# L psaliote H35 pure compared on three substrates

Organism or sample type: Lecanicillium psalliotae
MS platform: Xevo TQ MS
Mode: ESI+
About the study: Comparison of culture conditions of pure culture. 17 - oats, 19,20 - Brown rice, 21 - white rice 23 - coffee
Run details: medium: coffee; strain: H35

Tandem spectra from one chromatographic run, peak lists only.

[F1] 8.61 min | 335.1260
>60%: 210.8699, 217.8599, 226.8754, 254.8545. 25-60%: 172.8627, 180.8732, 212.8632, 253.0808, 253.8590, 254.8697, 255.8341, 255.8600, 256.8544. 5-25%: 146.9366.

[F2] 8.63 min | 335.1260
>60%: 210.8671, 217.8613, 226.8760, 254.8521, 256.8536. 25-60%: 146.9375, 173.8714, 251.0249, 253.0881, 253.8416, 253.8603, 254.8708, 255.8568, 276.9673.

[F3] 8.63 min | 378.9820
>60%: 274.8029, 318.7899. 25-60%: 337.1739, 341.0238. 5-25%: 246.8029, 278.8321, 292.9368, 297.1097, 297.1268, 298.1228, 299.1179, 335.1646, 337.1945, 341.0039.

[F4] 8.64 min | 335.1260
>60%: 210.8651, 217.8574, 226.8770, 251.0240, 253.0849, 253.8527, 254.8539, 254.8685, 255.8566, 256.8534, 276.9662. 25-60%: 252.8626, 255.0695, 255.8400.

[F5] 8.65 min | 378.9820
>60%: 274.8004, 318.7910, 337.1813. 25-60%: 255.1003, 265.8495, 337.1640, 341.0169. 5-25%: 229.8644, 270.8798, 298.8223, 319.7925, 338.1827, 339.1683, 363.7883.

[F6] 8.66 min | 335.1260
>60%: 217.8585, 226.8755, 254.8639. 25-60%: 210.8606, 251.0207, 253.8555, 255.8550, 256.8462, 256.8625, 295.0095. 5-25%: 212.8219, 230.8348, 253.0860, 253.8335.

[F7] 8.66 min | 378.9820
>60%: 318.7903. 25-60%: 274.8048, 337.1834, 341.0139. 5-25%: 246.8077, 252.0239, 252.8260, 261.9768, 290.7988, 312.8930, 335.1607, 337.1705, 338.1867, 339.1668.

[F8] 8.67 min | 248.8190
>60%: 188.9062, 206.9163. 25-60%: 144.9181, 201.0459. 5-25%: 88.1211, 98.8895, 132.9746, 137.9675, 160.9095, 167.9055, 167.9200, 190.9297, 192.9825, 195.1169.

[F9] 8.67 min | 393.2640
>60%: 311.1675. 25-60%: 156.9949, 200.9808, 268.1871, 311.1293, 312.1660, 312.8706, 353.1735. 5-25%: 268.8877, 275.8136, 307.1348, 309.1505, 313.1104, 389.7332.

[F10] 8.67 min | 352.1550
>60%: 254.8705. 5-25%: 164.8698, 186.9079, 194.0802, 229.8555, 233.8360, 242.8371, 252.8298, 252.8855, 269.0897, 270.8269, 293.8396, 295.8988, 311.1319.

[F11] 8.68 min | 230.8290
>60%: 190.0113, 193.9269. 25-60%: 92.9683, 97.9675, 147.9266, 148.9091, 161.9269, 164.0504, 186.8704, 190.1376, 191.1103. 5-25%: 157.9514, 173.0810, 188.0252.

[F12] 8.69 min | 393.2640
>60%: 311.1682. 25-60%: 200.9866, 353.1780. 5-25%: 156.9893, 264.8306, 269.1893, 309.1509, 311.0570, 312.1613, 312.1812, 312.8696, 313.1779, 318.7957, 355.0485.

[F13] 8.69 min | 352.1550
>60%: 254.8706. 25-60%: 194.0766, 242.8362, 255.8780, 270.0791, 270.8272, 272.8868. 5-25%: 152.9846, 209.8640, 226.8429, 231.8935, 269.0755, 269.1147, 272.8646.

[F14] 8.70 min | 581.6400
>60%: 274.7999, 277.1526, 418.2077, 460.2049, 473.8331, 490.3633. 25-60%: 329.2088, 335.1679, 344.7360, 347.7183, 400.2000, 433.6782, 437.1679, 547.3277.

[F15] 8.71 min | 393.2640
>60%: 311.1671. 25-60%: 309.1545, 311.1262, 312.1701, 314.7981. 5-25%: 157.0004, 200.9820, 262.8476, 268.1821, 273.7916, 290.7930, 310.1518, 313.1136, 318.7907.

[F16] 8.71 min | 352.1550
>60%: 242.8289, 254.8658. 25-60%: 194.0746, 223.9373, 233.8341, 251.8830, 255.8689, 269.0510, 270.8730, 330.7733. 5-25%: 150.8773, 250.8418, 261.8344, 313.1749.

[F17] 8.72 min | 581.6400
>60%: 318.8107, 321.8128, 327.1978, 419.7321, 435.7280, 459.8589, 480.7250, 494.1712. 25-60%: 395.3000, 411.1144, 449.1425, 460.5037, 479.7142, 496.1378.

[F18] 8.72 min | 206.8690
>60%: 96.9652, 113.9633, 128.9504, 153.9490, 194.1113. 25-60%: 94.9672, 96.9570, 111.0789, 126.9597, 141.9693, 151.0758, 155.9765, 175.9764. 5-25%: 199.0042.

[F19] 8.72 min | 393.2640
>60%: 311.1658. 5-25%: 156.9960, 200.9854, 267.1782, 268.1830, 269.1921, 309.1611, 311.0709, 311.1294, 312.8693, 314.7851, 318.7871, 351.1623, 353.1736.

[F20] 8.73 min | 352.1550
>60%: 194.0805, 254.8687. 25-60%: 113.9561, 242.8293, 269.0813. 5-25%: 164.8759, 208.0343, 233.8365, 270.8289, 272.8815, 294.9361, 311.1216, 312.8862, 313.0890.

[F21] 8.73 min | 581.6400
>60%: 223.1529, 318.7914, 325.1378, 433.7043. 25-60%: 145.0684, 277.1596, 441.1657, 443.7495, 444.7083, 459.0635, 460.6839, 478.6940, 480.7060, 533.3959.

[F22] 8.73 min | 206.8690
>60%: 128.9509. 25-60%: 72.9377, 84.9605, 126.0667, 143.9770, 165.1316, 191.1519. 5-25%: 121.0188, 134.0083, 164.9020, 176.9165, 178.0683, 178.0801, 188.0271.

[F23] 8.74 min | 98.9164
>60%: 66.0723, 67.9440, 78.8789, 84.9274.

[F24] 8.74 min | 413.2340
>60%: 318.7871, 334.8311, 335.1635. 25-60%: 218.8668, 244.8065, 286.8162, 289.7911, 328.9763, 333.1495, 351.1286, 372.9273, 372.9443, 373.2520, 376.3285.

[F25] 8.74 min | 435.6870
>60%: 311.1671, 397.2928. 25-60%: 353.1846, 353.7576, 398.2961. 5-25%: 170.0002, 202.8704, 285.1626, 312.1642, 318.7878, 330.7869, 355.7481, 390.7218, 396.2891.

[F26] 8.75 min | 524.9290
>60%: 318.7967. 25-60%: 337.1779, 349.7407, 395.7479, 443.0764, 483.0953, 483.1157. 5-25%: 240.1931, 313.1591, 346.7228, 376.3449, 436.7393, 443.1004, 444.0779.

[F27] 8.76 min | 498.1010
>60%: 160.0775, 246.8615, 248.1167, 274.8007. 25-60%: 318.7960, 323.9389, 345.0009, 375.7895, 385.6742, 401.8049, 415.0724, 416.8383, 434.0615, 434.0828.

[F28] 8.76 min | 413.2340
>60%: 272.8754, 274.8049, 312.2785, 318.7933, 334.7969, 334.8305. 25-60%: 157.0988, 172.8653, 272.8066, 281.7985, 300.1385, 326.9583, 333.1656, 371.9857.

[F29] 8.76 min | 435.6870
>60%: 311.1725, 397.2894. 25-60%: 285.1658, 311.1573, 312.1696, 353.1770. 5-25%: 217.0505, 318.7912, 332.0034, 353.7555, 353.8604, 393.3064, 394.3087, 398.2982.

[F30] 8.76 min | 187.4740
>60%: 104.9541. 25-60%: 98.9510, 107.9705, 121.9690, 146.9937, 148.9774, 149.9680, 161.9793. 5-25%: 100.9549, 122.9656, 141.0029, 141.9562, 149.0185, 178.0052.
